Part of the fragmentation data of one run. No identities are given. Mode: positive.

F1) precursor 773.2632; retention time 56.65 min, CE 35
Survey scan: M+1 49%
271.1654 (100.0) 433.2055 (49.3) 611.4442 (22.0) 313.1751 (4.1) 593.4564 (2.6) 755.6973 (2.5) 755.0623 (2.2)

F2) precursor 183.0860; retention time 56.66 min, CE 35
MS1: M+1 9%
164.9763 (100.0) 147.0742 (60.3) 128.9471 (11.4) 141.9771 (4.7) 68.8985 (3.9) 110.9563 (3.3) 99.0167 (3.0)

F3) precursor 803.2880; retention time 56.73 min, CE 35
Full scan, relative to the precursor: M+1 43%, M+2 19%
655.3708 (100.0) 785.4631 (69.6) 673.3876 (24.2) 637.3641 (19.9) 654.2852 (16.9) 784.3427 (14.6) 767.4943 (13.7) 579.3278 (10.2) 347.2772 (8.3) 491.3147 (7.4) 275.3045 (6.9) 727.4174 (6.8) 509.3642 (6.7) 766.6437 (5.4) 636.6166 (5.3) 672.5574 (4.7) 381.1645 (3.6) 597.3140 (3.5) 527.3719 (3.5) 511.3991 (3.2) 259.1175 (3.1) 551.3563 (3.0)

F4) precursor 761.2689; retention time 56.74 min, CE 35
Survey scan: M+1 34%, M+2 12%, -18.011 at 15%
743.3504 (100.0) 613.3847 (87.1) 725.3026 (69.2) 631.4194 (24.0) 742.5021 (23.9) 595.4273 (15.1) 612.2792 (10.8) 567.4714 (5.4) 527.2237 (4.9) 685.5425 (4.6) 630.5051 (2.9) 433.4097 (2.3)

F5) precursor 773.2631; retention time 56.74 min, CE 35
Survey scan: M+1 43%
271.1218 (100.0) 433.1826 (51.2) 611.3778 (18.7) 755.4555 (4.0) 754.2937 (3.6) 593.2301 (2.5) 313.0961 (2.4) 349.1446 (2.1)

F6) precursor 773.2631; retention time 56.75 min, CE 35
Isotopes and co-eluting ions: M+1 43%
757.2383 (100.0) 743.3787 (39.6) 627.3720 (33.3) 725.3184 (27.6) 271.1613 (27.1) 739.5241 (22.5) 645.3647 (20.3) 272.1670 (19.9) 595.3676 (19.9) 721.3552 (14.9) 738.7839 (14.4) 434.1552 (13.6) 699.3839 (13.4) 639.4044 (12.5) 433.2668 (12.0) 609.3934 (11.6) 613.3736 (8.8) 612.1901 (7.8) 577.3282 (7.1) 591.4290 (6.2) 626.4598 (5.1) 742.4251 (4.5)

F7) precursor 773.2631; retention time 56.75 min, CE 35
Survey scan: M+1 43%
271.0692 (100.0) 433.1308 (50.1) 611.2524 (18.5) 272.1486 (12.5) 434.1814 (11.7) 756.3717 (8.6) 755.2798 (4.5) 738.1038 (4.5) 612.3950 (4.2) 313.1679 (3.1) 644.3510 (3.1) 625.7767 (2.5) 742.3804 (2.4) 724.3602 (2.4) 594.3814 (2.0)

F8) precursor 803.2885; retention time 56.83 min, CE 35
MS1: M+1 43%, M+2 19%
655.4055 (100.0) 785.4752 (71.1) 673.3276 (30.8) 784.5228 (29.0) 654.4920 (25.9) 637.4118 (17.8) 579.4315 (15.1) 672.3885 (11.3) 727.4265 (10.4) 767.4964 (10.0) 509.3813 (8.2) 491.3123 (6.1) 709.3769 (5.7) 551.4615 (5.6) 493.3190 (5.4) 597.3878 (5.3) 275.2226 (5.1) 455.3897 (5.0) 636.6851 (4.9) 347.2844 (4.8) 766.5064 (4.7) 578.5750 (4.6)

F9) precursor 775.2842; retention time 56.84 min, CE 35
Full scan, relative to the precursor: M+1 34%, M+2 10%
757.3369 (100.0) 627.3598 (41.5) 743.3372 (32.9) 725.4260 (25.8) 595.3079 (25.0) 756.4940 (24.0) 639.4310 (22.6) 645.4076 (21.6) 739.3426 (17.9) 271.1479 (17.8) 613.2966 (11.8) 699.4474 (11.7) 272.1997 (10.5) 626.6728 (10.5) 609.4239 (9.7) 434.1761 (7.3) 577.2095 (7.0) 721.4715 (7.0) 742.3068 (6.4) 738.4113 (6.0) 433.0949 (5.7) 644.4741 (5.6)

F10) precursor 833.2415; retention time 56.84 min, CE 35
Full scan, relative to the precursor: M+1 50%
519.2324 (100.0) 271.1831 (60.3) 433.2698 (8.7) 585.4216 (6.5) 815.4038 (2.5) 703.3001 (2.1)

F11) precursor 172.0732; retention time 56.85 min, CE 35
130.9738 (100.0) 154.0625 (16.3) 144.0375 (5.9) 89.0886 (3.0) 148.8121 (2.2) 126.1044 (2.1)

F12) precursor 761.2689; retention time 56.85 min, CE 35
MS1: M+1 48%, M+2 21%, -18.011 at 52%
743.3487 (100.0) 613.3823 (82.3) 725.4026 (56.0) 631.3582 (30.5) 742.5826 (17.7) 595.3708 (17.2) 612.4843 (10.8) 724.6685 (10.4) 685.4290 (7.4) 527.1786 (6.2) 567.2390 (6.0) 433.3256 (3.4) 630.3879 (3.1) 491.3668 (2.7) 667.1508 (2.5) 594.7640 (2.5) 357.2121 (2.3) 509.3768 (2.1)

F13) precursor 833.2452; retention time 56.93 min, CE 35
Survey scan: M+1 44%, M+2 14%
519.1644 (100.0) 271.0984 (63.8) 433.1292 (10.4) 585.3735 (6.4)

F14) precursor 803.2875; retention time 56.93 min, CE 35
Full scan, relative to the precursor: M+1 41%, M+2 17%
655.4228 (100.0) 785.4042 (93.6) 654.6561 (39.5) 784.5108 (39.1) 673.4218 (36.7) 637.4619 (21.7) 672.2947 (19.4) 579.3600 (17.3) 767.4099 (15.9) 727.3824 (9.9) 509.2245 (8.8) 347.2668 (8.0) 275.1764 (6.5) 491.3647 (6.4) 709.3718 (5.8) 597.3477 (5.7) 493.3094 (5.2) 259.2501 (4.7) 455.3625 (4.4) 551.4296 (3.6) 276.9391 (3.6) 766.2807 (3.6)

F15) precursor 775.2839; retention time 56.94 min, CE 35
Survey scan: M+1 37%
757.4418 (100.0) 627.2453 (68.8) 756.7670 (54.7) 743.3640 (54.5) 595.4086 (35.0) 725.4646 (31.3) 639.4147 (26.9) 739.2786 (20.4) 645.2922 (19.4) 699.3218 (17.7) 609.4011 (16.4) 721.4276 (12.4) 613.1476 (11.9) 271.1767 (9.1) 724.6896 (6.7) 577.3965 (5.9) 433.0659 (4.5) 591.2593 (4.4) 573.3775 (4.4) 272.0612 (4.3) 608.7256 (3.7) 638.3974 (3.6)

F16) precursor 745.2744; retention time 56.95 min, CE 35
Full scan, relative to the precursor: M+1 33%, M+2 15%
727.3563 (100.0) 597.3450 (61.4) 726.5453 (31.4) 615.3102 (15.9) 596.3288 (9.8) 614.3432 (9.7) 651.4193 (6.1) 669.4628 (3.6) 668.4114 (3.6) 449.3217 (3.4) 493.2928 (3.1) 613.5865 (2.7) 579.4999 (2.5) 709.3506 (2.2) 446.2615 (2.2)

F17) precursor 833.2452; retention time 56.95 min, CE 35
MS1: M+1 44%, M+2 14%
519.1844 (100.0) 271.0832 (60.0) 520.2418 (10.4) 433.1465 (9.2) 585.2602 (4.6) 272.1789 (4.6) 501.3227 (2.2)

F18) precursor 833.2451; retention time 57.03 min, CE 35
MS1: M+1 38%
519.2840 (100.0) 271.1221 (65.1) 433.2910 (8.0) 585.3503 (5.0) 815.5377 (2.7) 475.2568 (2.5) 703.3225 (2.4) 814.6325 (2.4) 567.3701 (2.2)

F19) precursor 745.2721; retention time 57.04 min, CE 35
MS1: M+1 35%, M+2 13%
727.3380 (100.0) 597.4399 (51.4) 726.3434 (20.2) 615.4126 (12.4) 596.6384 (11.8) 614.4635 (4.9) 651.2692 (4.1) 493.3016 (3.8) 449.3155 (3.1) 709.3887 (3.0) 579.3946 (2.8) 669.5126 (2.4)

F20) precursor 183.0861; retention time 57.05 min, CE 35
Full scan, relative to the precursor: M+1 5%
164.9975 (100.0) 146.9990 (62.2) 129.0412 (11.4) 141.9279 (4.7) 69.0612 (4.4) 110.9794 (3.7) 99.0431 (3.4)

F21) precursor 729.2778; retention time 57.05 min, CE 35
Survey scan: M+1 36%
419.3107 (100.0) 581.4719 (10.1) 611.3710 (7.7) 599.3063 (6.6) 301.2596 (5.5) 711.4665 (3.9) 653.3261 (2.9)

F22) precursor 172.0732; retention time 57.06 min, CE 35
130.8919 (100.0) 154.0656 (16.4) 144.0758 (3.3) 88.9985 (2.8) 126.0565 (2.0)

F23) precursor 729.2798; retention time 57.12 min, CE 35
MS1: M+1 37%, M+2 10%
419.3380 (100.0) 581.3737 (8.2) 611.3958 (6.8) 301.2022 (6.0) 599.3113 (4.7) 653.2497 (3.9) 420.4518 (2.6) 711.5389 (2.2) 580.6476 (2.1)

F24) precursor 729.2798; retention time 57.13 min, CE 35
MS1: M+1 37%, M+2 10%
419.3038 (100.0) 420.3372 (16.8) 581.3422 (11.9) 611.3983 (8.0) 599.2152 (7.9) 301.2220 (5.6) 653.3342 (2.8) 582.4949 (2.6) 711.4073 (2.1)

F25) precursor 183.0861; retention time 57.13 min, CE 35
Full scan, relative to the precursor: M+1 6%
164.9851 (100.0) 146.9588 (65.1) 128.9840 (11.1) 141.9159 (4.6) 69.0176 (4.1) 99.0282 (2.7) 111.0602 (2.6)

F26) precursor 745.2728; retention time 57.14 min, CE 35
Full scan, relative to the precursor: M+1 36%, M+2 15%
727.3688 (100.0) 597.1705 (80.8) 726.4350 (23.0) 615.3738 (19.5) 614.4227 (7.1) 651.3420 (4.5) 493.2222 (4.1) 511.3080 (3.2) 579.3814 (3.0) 709.4810 (2.8) 669.4362 (2.6) 449.3325 (2.4) 668.6675 (2.2)

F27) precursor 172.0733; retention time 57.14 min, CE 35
130.9215 (100.0) 154.0446 (13.9) 130.0632 (4.1) 126.0297 (3.1) 89.1128 (2.1)

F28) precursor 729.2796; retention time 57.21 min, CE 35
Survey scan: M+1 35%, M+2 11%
419.3188 (100.0) 581.2181 (13.0) 611.3412 (6.9) 301.2821 (5.7) 599.3195 (5.0) 653.3718 (2.4)

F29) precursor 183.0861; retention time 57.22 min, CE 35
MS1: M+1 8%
164.9512 (100.0) 146.9863 (65.7) 128.9377 (12.4) 142.0102 (4.9) 68.9274 (4.3) 111.0477 (3.4) 99.0193 (2.6)

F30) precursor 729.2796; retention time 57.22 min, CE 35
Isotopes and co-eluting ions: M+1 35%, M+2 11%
419.3234 (100.0) 420.3192 (22.6) 581.3482 (11.6) 611.3716 (7.8) 599.2707 (6.9) 301.3217 (5.1) 582.3422 (4.2) 653.3552 (2.9)

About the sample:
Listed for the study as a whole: Petroselinum crispum, blank sample
MS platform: LTQ-FT (Thermo Fisher Scientific)
Sample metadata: tissue: root; treatment: cultivation shelf grown, 15N labeled; cultivar: Paramount
Title: LC-MS analysis of parsley
